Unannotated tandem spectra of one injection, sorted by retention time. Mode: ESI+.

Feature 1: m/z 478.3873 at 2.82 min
88.0760(3) 88.1132(98) 294.3193(4) 478.3857(100)

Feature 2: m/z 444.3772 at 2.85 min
59.0633(20) 85.0305(1) 88.1126(1) 88.1179(1) 89.0615(1) 102.1279(1) 121.0651(1) 133.0871(1) 165.0870(1) 185.1155(3) 209.1105(1) 277.2153(1) 297.2764(1) 315.1790(6) 315.2045(1) 384.0226(1) 399.2531(2) 426.3848(1) 427.2333(1) 427.3033(11) 427.3278(1) 427.3677(1) 427.3925(2) 444.3803(100)

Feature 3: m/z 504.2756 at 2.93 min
88.1118(2) 161.9632(4) 323.2224(2) 324.2283(4) 327.2501(3) 384.2394(2) 387.2082(2) 443.2227(71) 444.2727(2) 461.2506(3) 469.3580(2) 504.2768(100)

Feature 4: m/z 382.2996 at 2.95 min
72.0860(1) 88.1142(23) 100.1143(29) 102.1245(11) 115.0754(3) 214.2525(2) 217.9249(18) 236.1403(7) 283.1843(8) 295.2062(21) 300.2229(8) 308.3065(11) 323.2181(14) 347.2657(6) 365.1517(6) 365.2165(6) 365.3001(6) 365.3527(23) 382.2978(100)

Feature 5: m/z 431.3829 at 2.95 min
83.0897(1) 88.1147(1) 95.0862(1) 121.0983(2) 125.1013(1) 131.0898(1) 133.1030(1) 163.1496(3) 173.1299(3) 175.1431(3) 180.1733(2) 181.1538(1) 191.1469(3) 193.1555(1) 209.1448(3) 209.1736(3) 211.1782(2) 226.1855(2) 227.1893(2) 228.1950(8) 244.1917(12) 272.2204(3) 311.2921(7) 312.2971(24) 317.1795(1) 395.3180(1) 413.3069(1) 431.3869(100)

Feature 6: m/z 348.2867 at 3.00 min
80.9747(1) 88.1131(4) 98.9841(18) 100.1133(3) 100.9888(2) 113.0589(5) 119.0870(1) 123.1189(1) 174.9908(3) 176.9896(6) 211.0846(1) 228.0501(1) 252.9958(10) 254.9893(2) 255.0037(3) 265.1234(3) 265.1714(1) 276.8979(1) 304.2972(3) 313.2401(3) 313.2747(4) 330.3130(1) 331.0024(35) 331.1768(5) 331.2159(1) 331.2781(6) 331.3348(1) 348.2847(100)

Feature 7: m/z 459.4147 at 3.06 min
74.0677(7) 74.0984(61) 88.1094(2) 89.1185(4) 244.1847(9) 256.9660(5) 339.1940(26) 459.4129(100)

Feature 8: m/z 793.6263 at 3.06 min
221.1741(26) 222.1832(2) 249.1750(3) 250.1763(33) 266.1733(15) 362.2997(13) 391.2821(3) 406.2906(2) 406.3048(12) 408.3077(100) 673.4995(2) 689.4968(2) 733.4529(3) 793.6171(53)

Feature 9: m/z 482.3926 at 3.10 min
88.1129(13) 89.0626(16) 97.0782(18) 100.1138(15) 133.0852(15) 177.1105(12) 283.1725(100) 323.2227(76) 341.3072(32) 363.2320(13) 367.2840(14) 374.9706(15) 381.1834(24) 381.2665(19) 383.2430(17) 383.3442(14) 418.2526(14) 422.1598(10) 424.2478(15) 424.4344(14) 441.2858(22) 441.3101(25) 441.3336(36) 464.3169(11) 465.1262(14) 465.3571(12) 465.3776(31) 465.3965(17)

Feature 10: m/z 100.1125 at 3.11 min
53.0420(4) 55.0580(100) 83.0870(75) 100.1139(84)

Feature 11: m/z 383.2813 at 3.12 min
323.2254(100) 341.2399(2)

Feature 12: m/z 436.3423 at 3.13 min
86.0944(1) 109.0167(3) 127.0153(2) 149.0223(26) 165.0279(1) 165.0370(1) 167.0344(6) 184.0748(3) 189.1792(1) 279.1596(5) 367.2774(4) 376.2613(3) 391.2780(16) 401.3372(6) 419.2231(1) 419.3167(11) 436.3465(100)

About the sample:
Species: Mus musculus
Genotype: db/db
Enos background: +/+
Health: diabetic
Material: sciatic nerve
Dataset: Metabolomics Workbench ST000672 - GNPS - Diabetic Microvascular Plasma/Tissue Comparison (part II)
